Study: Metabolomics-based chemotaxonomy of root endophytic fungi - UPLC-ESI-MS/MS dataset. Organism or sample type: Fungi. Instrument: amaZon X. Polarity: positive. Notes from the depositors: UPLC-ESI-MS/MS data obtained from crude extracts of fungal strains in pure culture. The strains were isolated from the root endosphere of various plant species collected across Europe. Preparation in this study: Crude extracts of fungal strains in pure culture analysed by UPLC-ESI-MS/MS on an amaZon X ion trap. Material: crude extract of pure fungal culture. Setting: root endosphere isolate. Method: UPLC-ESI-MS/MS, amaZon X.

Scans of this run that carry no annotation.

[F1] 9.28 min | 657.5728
mz | norm. int.
189.045 | 5
223.178 | 6
224.104 | 10
245.110 | 23
259.176 | 11
262.019 | 8
275.167 | 9
280.063 | 8
293.146 | 12
295.176 | 7
305.110 | 7
315.178 | 7
317.128 | 5
318.152 | 5
323.304 | 5
331.202 | 21
333.195 | 9
338.292 | 5
343.169 | 6
350.202 | 5
351.253 | 7
359.169 | 25
361.149 | 26
377.175 | 46
378.111 | 5
379.177 | 38
380.211 | 10
386.211 | 10
414.145 | 100
415.026 | 6
600.224 | 23
620.071 | 6
622.107 | 6
638.202 | 12
639.315 | 5
640.206 | 19

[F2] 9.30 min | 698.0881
mz | norm. int.
267.180 | 4
268.142 | 7
269.132 | 18
302.059 | 8
305.052 | 4
373.140 | 4
375.196 | 5
400.142 | 9
401.131 | 13
402.111 | 9
403.166 | 4
417.175 | 16
419.188 | 76
420.179 | 14
438.139 | 5
441.091 | 4
452.100 | 100
453.131 | 29
454.121 | 31
455.152 | 8
474.160 | 3
510.144 | 10
511.135 | 5
604.133 | 4
633.117 | 4
640.235 | 6
641.156 | 4
646.140 | 9
648.275 | 9
650.194 | 5
668.195 | 3
678.114 | 5
679.168 | 5
680.226 | 3
681.200 | 5
696.213 | 11

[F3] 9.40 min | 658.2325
mz | norm. int.
224.118 | 5
227.152 | 5
239.112 | 5
245.153 | 9
261.121 | 5
262.231 | 4
275.140 | 9
280.087 | 6
293.127 | 6
301.218 | 4
315.149 | 8
319.211 | 12
321.218 | 5
331.141 | 21
333.220 | 11
341.078 | 5
349.217 | 4
351.180 | 6
359.206 | 21
360.197 | 5
361.105 | 20
377.198 | 31
378.204 | 16
379.182 | 68
380.222 | 17
414.135 | 100
415.073 | 7
590.070 | 6
600.112 | 17
601.223 | 5
622.206 | 12
638.173 | 24
639.263 | 10
639.836 | 4
640.162 | 27
641.200 | 13

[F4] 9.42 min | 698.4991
mz | norm. int.
268.112 | 15
269.151 | 15
302.085 | 17
304.114 | 13
375.174 | 14
400.119 | 21
401.139 | 19
417.189 | 52
418.158 | 9
419.188 | 87
420.181 | 17
421.183 | 15
426.075 | 10
441.102 | 54
442.153 | 11
450.118 | 7
452.131 | 100
453.100 | 20
454.117 | 25
510.195 | 16
560.172 | 7
561.231 | 8
606.236 | 7
640.205 | 13
641.138 | 10
647.270 | 11
648.247 | 7
649.123 | 9
650.291 | 7
663.386 | 6
678.155 | 13
678.351 | 12
679.306 | 21
680.111 | 11
681.061 | 9
696.290 | 26

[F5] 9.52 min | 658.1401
mz | norm. int.
245.120 | 12
259.125 | 6
261.199 | 9
275.177 | 6
280.103 | 9
289.168 | 4
291.102 | 5
293.179 | 5
298.127 | 7
305.125 | 5
313.156 | 8
315.141 | 5
319.255 | 7
331.198 | 48
332.246 | 10
333.215 | 13
334.254 | 4
341.212 | 12
343.183 | 9
349.193 | 8
351.251 | 10
359.180 | 17
360.157 | 6
361.205 | 18
377.166 | 100
378.140 | 30
379.185 | 59
380.182 | 13
414.120 | 29
415.178 | 7
609.176 | 5
620.229 | 4
638.219 | 39
639.193 | 19
640.241 | 14
641.267 | 6

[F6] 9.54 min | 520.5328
mz | norm. int.
184.076 | 39
185.043 | 3
502.290 | 100
503.296 | 28
504.252 | 6

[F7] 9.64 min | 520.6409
mz | norm. int.
184.092 | 28
473.067 | 4
502.270 | 100
503.286 | 30
504.274 | 6
507.019 | 3

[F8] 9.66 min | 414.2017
mz | norm. int.
133.152 | 6
134.101 | 6
135.072 | 100
136.101 | 12
137.085 | 12
161.090 | 9
189.086 | 7
191.081 | 13
209.096 | 8
224.054 | 25
245.121 | 21
249.022 | 6
263.074 | 13
264.129 | 15
276.162 | 7
280.091 | 18
333.151 | 6
337.207 | 9
339.214 | 11
341.143 | 6
350.103 | 7
351.160 | 15
355.102 | 9
361.169 | 48
362.148 | 8
367.048 | 8
368.222 | 8
379.164 | 65
380.218 | 9
382.081 | 7
383.151 | 12
386.098 | 11
394.288 | 7
395.242 | 12
396.165 | 31
397.056 | 24

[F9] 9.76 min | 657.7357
mz | norm. int.
201.091 | 3
224.114 | 4
235.179 | 4
239.142 | 4
245.188 | 10
275.109 | 5
277.127 | 4
279.152 | 3
280.106 | 6
301.207 | 4
319.200 | 7
321.145 | 4
331.212 | 22
332.197 | 3
333.199 | 11
337.199 | 4
341.184 | 7
349.202 | 4
351.208 | 5
359.168 | 16
360.178 | 5
361.175 | 7
377.148 | 34
378.167 | 13
379.184 | 46
380.169 | 8
383.123 | 3
396.246 | 5
414.122 | 100
415.163 | 7
582.144 | 4
600.149 | 12
601.141 | 3
638.168 | 11
639.197 | 7
640.209 | 14

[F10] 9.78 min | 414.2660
mz | norm. int.
133.099 | 5
135.140 | 100
136.106 | 5
151.094 | 4
161.051 | 5
173.078 | 3
177.989 | 5
189.093 | 4
191.109 | 3
206.035 | 5
208.082 | 6
224.035 | 10
229.055 | 3
248.056 | 7
262.093 | 10
263.112 | 5
264.110 | 7
277.139 | 3
280.086 | 13
281.022 | 3
295.114 | 7
305.196 | 3
323.185 | 3
338.151 | 3
349.106 | 3
354.090 | 4
355.117 | 4
367.091 | 12
368.130 | 8
370.149 | 4
383.131 | 4
386.150 | 6
394.232 | 11
395.240 | 9
396.119 | 19
397.177 | 9

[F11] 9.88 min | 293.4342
mz | norm. int.
107.119 | 2
109.112 | 24
131.105 | 4
133.141 | 4
135.087 | 2
137.093 | 71
138.037 | 6
145.148 | 3
147.108 | 5
149.152 | 3
155.112 | 5
159.153 | 7
161.102 | 3
163.109 | 3
165.127 | 40
166.139 | 6
169.076 | 4
173.106 | 9
183.154 | 5
187.107 | 4
191.149 | 8
193.086 | 3
215.179 | 8
229.077 | 4
233.181 | 2
239.146 | 13
240.112 | 4
257.195 | 18
275.176 | 100
276.162 | 13

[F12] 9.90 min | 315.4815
mz | norm. int.
109.137 | 31
116.018 | 3
154.896 | 8
157.053 | 34
161.083 | 9
173.018 | 6
174.959 | 20
182.022 | 48
193.022 | 34
216.898 | 32
223.986 | 3
234.932 | 24
243.026 | 32
250.209 | 16
255.177 | 11
258.892 | 3
262.270 | 6
268.865 | 22
276.022 | 64
278.895 | 6
279.176 | 80
280.084 | 45
296.257 | 72
297.205 | 100
299.260 | 2

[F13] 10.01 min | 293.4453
mz | norm. int.
105.082 | 4
107.142 | 5
109.124 | 18
121.150 | 3
123.122 | 3
133.115 | 2
137.085 | 100
138.027 | 3
147.174 | 6
149.130 | 2
155.052 | 4
157.035 | 3
159.119 | 5
161.158 | 6
163.159 | 10
165.103 | 46
166.147 | 6
171.045 | 3
173.034 | 6
174.120 | 2
175.184 | 3
177.054 | 3
191.103 | 10
193.026 | 2
205.104 | 3
215.192 | 7
229.038 | 2
239.116 | 11
257.249 | 14
275.186 | 97
276.161 | 17

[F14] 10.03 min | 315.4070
mz | norm. int.
100.050 | 7
103.049 | 7
122.990 | 6
137.021 | 7
170.959 | 9
179.037 | 6
187.092 | 7
197.084 | 6
200.241 | 7
213.178 | 6
216.927 | 19
219.116 | 11
225.003 | 8
228.179 | 8
253.104 | 10
255.238 | 11
256.991 | 18
259.138 | 14
261.115 | 6
267.993 | 5
268.244 | 20
270.188 | 6
273.240 | 8
276.303 | 12
279.090 | 21
286.054 | 10
291.965 | 9
296.319 | 100
297.306 | 5
298.228 | 7
300.087 | 11
301.020 | 10

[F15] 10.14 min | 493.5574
mz | norm. int.
171.118 | 14
215.212 | 15
243.064 | 31
259.151 | 21
289.159 | 15
320.221 | 21
348.138 | 23
351.144 | 13
378.878 | 15
381.125 | 100
382.081 | 24
393.088 | 22
394.045 | 62
395.054 | 34
403.127 | 16
421.124 | 16
434.016 | 14
435.140 | 15
446.269 | 13
447.112 | 37
447.304 | 20
448.129 | 26
450.957 | 15
457.265 | 14
458.288 | 13
459.109 | 16
463.424 | 15
471.574 | 19
472.696 | 22
474.061 | 25
474.302 | 33
475.058 | 42
475.324 | 46
476.030 | 44
476.282 | 50
477.236 | 38

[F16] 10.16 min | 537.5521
mz | norm. int.
169.179 | 17
179.068 | 28
185.109 | 17
199.099 | 28
222.207 | 16
242.983 | 22
259.181 | 85
264.129 | 21
287.138 | 45
288.120 | 16
331.133 | 15
346.081 | 28
359.210 | 16
408.205 | 16
411.143 | 16
420.012 | 18
425.128 | 73
426.125 | 19
455.073 | 31
456.156 | 23
465.133 | 100
466.186 | 23
472.176 | 19
479.304 | 16
490.201 | 19
491.152 | 22
492.196 | 18
493.073 | 19
501.062 | 17
514.618 | 19
518.290 | 44
519.000 | 22
519.280 | 36
520.261 | 81
521.235 | 40
528.935 | 17

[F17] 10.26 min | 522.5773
mz | norm. int.
184.061 | 24
315.182 | 3
441.189 | 2
504.314 | 100
505.291 | 29
506.330 | 6

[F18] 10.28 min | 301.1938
mz | norm. int.
133.178 | 16
145.084 | 12
156.803 | 11
158.053 | 16
171.178 | 10
172.959 | 18
197.147 | 16
215.095 | 26
216.053 | 12
218.990 | 9
225.150 | 8
240.294 | 15
241.178 | 17
243.127 | 21
245.064 | 69
247.260 | 35
256.257 | 9
265.078 | 10
271.186 | 15
272.084 | 20
273.897 | 12
278.772 | 8
281.205 | 100
282.117 | 49
282.243 | 16
283.214 | 40
285.084 | 8

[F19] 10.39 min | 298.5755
mz | norm. int.
153.177 | 6
159.021 | 9
179.803 | 8
180.054 | 13
186.834 | 9
195.116 | 17
199.923 | 3
211.021 | 5
218.959 | 35
236.795 | 8
269.303 | 6
275.741 | 9
279.138 | 31
280.099 | 100
280.948 | 23

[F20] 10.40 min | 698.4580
mz | norm. int.
267.132 | 10
268.119 | 11
299.170 | 3
331.081 | 4
345.164 | 4
359.237 | 5
360.155 | 3
401.120 | 3
402.191 | 54
403.198 | 16
404.132 | 9
405.079 | 3
406.122 | 5
416.176 | 2
419.169 | 23
420.165 | 5
424.264 | 3
451.104 | 3
577.222 | 4
589.195 | 8
590.192 | 5
592.146 | 6
606.126 | 14
607.220 | 5
632.255 | 3
637.284 | 2
649.003 | 7
649.244 | 3
650.211 | 22
651.231 | 11
662.399 | 4
678.422 | 3
679.345 | 3
680.476 | 100
681.408 | 42
682.278 | 4

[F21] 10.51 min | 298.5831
mz | norm. int.
165.106 | 2
169.057 | 5
169.928 | 5
179.986 | 7
187.147 | 2
194.084 | 4
194.960 | 2
198.928 | 3
203.209 | 3
209.183 | 4
214.231 | 5
215.238 | 5
218.991 | 4
233.272 | 3
243.116 | 3
255.173 | 3
261.182 | 12
279.201 | 100
280.170 | 46
280.856 | 3
281.205 | 6
283.116 | 2

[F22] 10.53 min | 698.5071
mz | norm. int.
267.154 | 7
340.193 | 7
343.145 | 7
356.278 | 5
382.126 | 5
402.187 | 21
403.199 | 12
419.177 | 16
420.204 | 14
441.117 | 8
442.235 | 8
445.279 | 5
605.749 | 5
633.884 | 6
634.159 | 15
635.284 | 10
636.268 | 7
639.142 | 6
649.166 | 5
650.147 | 8
651.847 | 7
653.199 | 6
660.268 | 6
661.284 | 6
662.299 | 10
666.170 | 6
667.202 | 7
668.271 | 9
678.344 | 47
679.333 | 26
679.569 | 10
680.025 | 18
680.412 | 100
681.448 | 77
682.293 | 8
696.316 | 23

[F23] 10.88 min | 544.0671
mz | norm. int.
207.064 | 12
223.054 | 9
263.212 | 9
283.229 | 11
284.132 | 10
288.992 | 8
295.209 | 9
303.003 | 10
320.874 | 23
322.837 | 8
334.318 | 11
360.985 | 8
375.199 | 13
404.399 | 8
425.272 | 9
428.891 | 11
429.974 | 10
432.937 | 18
445.178 | 14
459.953 | 10
474.320 | 10
498.322 | 8
508.241 | 11
509.420 | 12
510.390 | 8
522.126 | 22
524.367 | 45
525.254 | 49
526.307 | 40
527.322 | 25
540.391 | 22
540.709 | 36
541.135 | 100
541.599 | 41
541.880 | 16
542.349 | 35

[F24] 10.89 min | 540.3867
mz | norm. int.
187.948 | 19
244.082 | 17
261.177 | 37
313.952 | 21
315.880 | 43
316.850 | 25
372.222 | 29
381.995 | 18
425.188 | 17
426.005 | 18
426.976 | 43
428.026 | 54
429.031 | 18
436.323 | 21
448.547 | 25
458.197 | 18
486.114 | 18
493.372 | 23
494.405 | 21
495.273 | 24
496.772 | 18
502.433 | 21
502.595 | 31
511.325 | 100
520.093 | 40
520.534 | 65
521.239 | 69
522.340 | 70
523.063 | 24
523.399 | 56
524.232 | 38
537.931 | 27
538.530 | 38
538.803 | 57

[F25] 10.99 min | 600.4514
mz | norm. int.
257.224 | 4
269.031 | 3
301.086 | 9
303.205 | 4
309.160 | 2
415.260 | 13
416.294 | 3
417.273 | 3
428.170 | 3
479.265 | 3
480.250 | 3
483.222 | 3
495.312 | 6
508.092 | 2
508.351 | 4
509.242 | 5
532.585 | 3
539.214 | 5
540.173 | 3
546.481 | 24
547.355 | 8
547.565 | 2
551.260 | 5
552.370 | 4
553.298 | 3
554.135 | 2
555.187 | 4
564.450 | 16
565.492 | 8
566.448 | 3
580.357 | 4
581.308 | 11
581.493 | 4
582.411 | 41
583.294 | 100
584.307 | 28

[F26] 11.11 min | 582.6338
mz | norm. int.
546.481 | 100
547.464 | 40
548.498 | 11
564.432 | 56
564.884 | 5
565.413 | 23
565.852 | 2
566.262 | 3
566.518 | 2

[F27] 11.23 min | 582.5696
mz | norm. int.
170.865 | 2
286.011 | 3
299.120 | 2
304.028 | 3
315.075 | 2
415.138 | 3
519.295 | 3
527.106 | 2
535.372 | 5
535.586 | 2
535.846 | 2
536.409 | 5
537.238 | 4
539.303 | 4
543.058 | 3
544.241 | 3
546.500 | 100
547.460 | 49
548.123 | 2
548.446 | 14
554.457 | 2
558.000 | 2
561.068 | 4
562.942 | 5
563.453 | 45
564.437 | 91
565.025 | 3
565.451 | 30
566.396 | 10
567.201 | 3
568.261 | 3
569.958 | 4
571.687 | 2
574.213 | 3

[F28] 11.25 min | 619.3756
mz | norm. int.
325.233 | 5
339.194 | 5
363.044 | 4
499.308 | 100
500.347 | 40
501.334 | 12
510.308 | 6
519.236 | 5
538.144 | 4
539.296 | 12
540.344 | 4
556.226 | 4
557.093 | 4
559.341 | 4
560.176 | 14
571.975 | 5
573.277 | 8
574.047 | 7
575.260 | 7
577.337 | 4
578.952 | 4
582.335 | 6
583.195 | 4
584.239 | 6
587.170 | 5
599.243 | 7
600.255 | 22
600.911 | 6
601.155 | 6
601.337 | 4
602.275 | 7
602.467 | 6
603.278 | 21
603.423 | 4
609.168 | 4
617.470 | 5

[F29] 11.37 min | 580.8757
mz | norm. int.
534.471 | 11
535.549 | 4
546.466 | 2
552.536 | 4
562.462 | 100
563.417 | 42
564.472 | 10

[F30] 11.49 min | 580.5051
mz | norm. int.
179.087 | 3
266.174 | 3
300.024 | 3
301.216 | 4
315.203 | 5
364.039 | 4
365.188 | 4
435.257 | 4
488.459 | 4
505.023 | 4
515.930 | 3
516.329 | 3
516.969 | 3
522.777 | 3
533.324 | 68
534.374 | 21
534.550 | 3
535.310 | 7
535.879 | 3
536.174 | 4
538.192 | 3
539.082 | 3
546.170 | 3
546.464 | 9
549.337 | 4
551.381 | 15
551.750 | 4
552.374 | 16
553.440 | 12
561.353 | 19
562.054 | 7
562.397 | 100
562.704 | 3
563.406 | 41
564.146 | 8
564.414 | 10

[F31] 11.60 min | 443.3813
mz | norm. int.
142.943 | 7
175.090 | 7
215.094 | 7
235.932 | 7
253.083 | 7
261.100 | 31
283.110 | 7
300.945 | 13
301.174 | 9
311.258 | 19
315.111 | 11
328.241 | 6
355.168 | 9
363.195 | 11
364.209 | 7
369.305 | 6
385.090 | 7
385.310 | 10
396.222 | 14
397.147 | 7
398.293 | 9
399.186 | 7
400.214 | 11
402.023 | 12
407.266 | 21
408.135 | 20
409.237 | 52
410.306 | 7
420.773 | 7
424.276 | 46
424.826 | 7
425.247 | 100
426.112 | 7
426.310 | 26
427.214 | 39
427.789 | 9

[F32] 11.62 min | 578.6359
mz | norm. int.
282.200 | 5
284.219 | 6
294.206 | 3
309.115 | 2
322.159 | 3
339.131 | 5
360.116 | 2
363.191 | 3
411.085 | 2
478.119 | 4
479.262 | 7
480.254 | 3
503.587 | 2
514.442 | 3
515.407 | 5
516.366 | 3
532.434 | 100
533.434 | 31
534.383 | 12
535.451 | 8
541.397 | 2
542.370 | 4
547.263 | 3
549.585 | 4
550.405 | 93
551.442 | 32
552.105 | 2
552.416 | 8
559.277 | 5
559.536 | 3
559.965 | 3
560.306 | 16
560.509 | 4
561.205 | 6
561.500 | 6
562.471 | 14

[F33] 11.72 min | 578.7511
mz | norm. int.
213.990 | 15
227.054 | 9
228.030 | 27
254.010 | 7
270.035 | 6
271.029 | 17
284.060 | 13
301.194 | 7
302.080 | 59
367.316 | 6
459.207 | 13
469.217 | 9
478.186 | 8
493.136 | 9
505.294 | 9
520.443 | 22
532.173 | 16
532.372 | 9
533.362 | 13
540.367 | 12
541.249 | 43
542.292 | 14
544.382 | 8
550.452 | 31
551.452 | 8
557.244 | 7
558.414 | 21
559.201 | 26
559.427 | 8
560.281 | 31
560.465 | 11
561.244 | 16
562.454 | 31
574.501 | 6
575.341 | 100
576.307 | 41

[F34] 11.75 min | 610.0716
mz | norm. int.
227.088 | 7
293.103 | 7
329.146 | 14
330.096 | 13
332.128 | 57
333.120 | 44
334.161 | 17
355.030 | 10
389.246 | 9
412.180 | 7
427.164 | 9
453.140 | 7
462.243 | 9
463.261 | 9
467.340 | 13
468.342 | 7
469.309 | 8
546.238 | 8
549.150 | 7
552.192 | 7
562.248 | 11
564.001 | 12
564.301 | 10
565.275 | 10
565.412 | 7
574.318 | 12
575.244 | 14
577.194 | 9
578.279 | 11
590.334 | 71
590.960 | 11
591.345 | 49
592.416 | 100
592.946 | 9
593.164 | 15
593.415 | 10

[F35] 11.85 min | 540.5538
mz | norm. int.
161.029 | 13
173.118 | 8
178.011 | 8
179.066 | 43
191.102 | 7
202.122 | 7
215.083 | 7
220.097 | 7
224.139 | 20
232.013 | 8
233.082 | 9
234.151 | 8
243.248 | 43
244.144 | 7
246.083 | 38
248.059 | 29
259.087 | 14
259.240 | 7
261.177 | 100
262.214 | 22
264.111 | 33
277.223 | 11
282.067 | 21
293.163 | 8
315.253 | 10
317.201 | 8
391.343 | 10
416.201 | 7
448.185 | 7
449.149 | 7
468.278 | 9
475.223 | 11
490.185 | 16
508.287 | 7
522.211 | 22
523.249 | 17

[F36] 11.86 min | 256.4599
mz | norm. int.
102.975 | 19
107.093 | 17
109.131 | 7
114.142 | 13
116.135 | 100
121.135 | 23
125.106 | 19
135.170 | 10
144.125 | 16
149.080 | 20
157.053 | 3
158.157 | 22
159.209 | 3
161.115 | 3
185.154 | 8
186.210 | 29
187.026 | 3
200.204 | 21
214.135 | 9
215.163 | 4
219.178 | 10
227.015 | 4
232.087 | 5
232.959 | 4
233.883 | 11
237.166 | 8
238.303 | 11
239.897 | 3
251.273 | 3

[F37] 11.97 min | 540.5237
mz | norm. int.
161.127 | 15
173.192 | 22
177.161 | 10
178.060 | 11
179.039 | 26
208.095 | 21
215.263 | 12
236.115 | 10
241.212 | 8
243.217 | 48
244.191 | 12
246.068 | 23
248.078 | 29
249.091 | 15
260.198 | 8
261.208 | 100
262.082 | 30
264.052 | 10
269.002 | 9
277.215 | 11
282.046 | 16
284.210 | 9
327.123 | 16
345.206 | 11
391.281 | 10
416.064 | 10
419.147 | 8
467.329 | 11
480.180 | 11
496.239 | 13
506.105 | 8
521.340 | 10
521.957 | 10
522.303 | 48
523.165 | 15
524.348 | 22

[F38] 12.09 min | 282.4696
mz | norm. int.
123.161 | 6
125.119 | 3
128.118 | 3
135.158 | 15
137.176 | 5
142.162 | 5
149.177 | 11
153.055 | 4
156.146 | 3
163.172 | 14
165.164 | 3
177.188 | 9
181.156 | 4
184.211 | 3
191.192 | 10
195.145 | 2
205.199 | 2
212.178 | 3
223.186 | 3
226.234 | 3
247.249 | 100
248.229 | 18
265.227 | 89
266.233 | 13

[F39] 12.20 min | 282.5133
mz | norm. int.
109.146 | 10
111.147 | 8
135.163 | 12
137.121 | 7
139.166 | 3
149.146 | 11
153.175 | 3
156.165 | 3
163.173 | 13
165.153 | 5
167.127 | 5
170.122 | 3
177.193 | 9
181.113 | 4
184.195 | 4
191.173 | 7
198.203 | 4
209.064 | 3
212.176 | 2
223.102 | 2
226.236 | 2
247.223 | 92
248.211 | 17
265.223 | 100
266.216 | 12

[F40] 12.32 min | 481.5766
mz | norm. int.
283.160 | 4
317.213 | 2
355.200 | 100
356.169 | 23
407.172 | 3
409.213 | 3
453.377 | 25
463.195 | 4
464.198 | 5
465.324 | 2
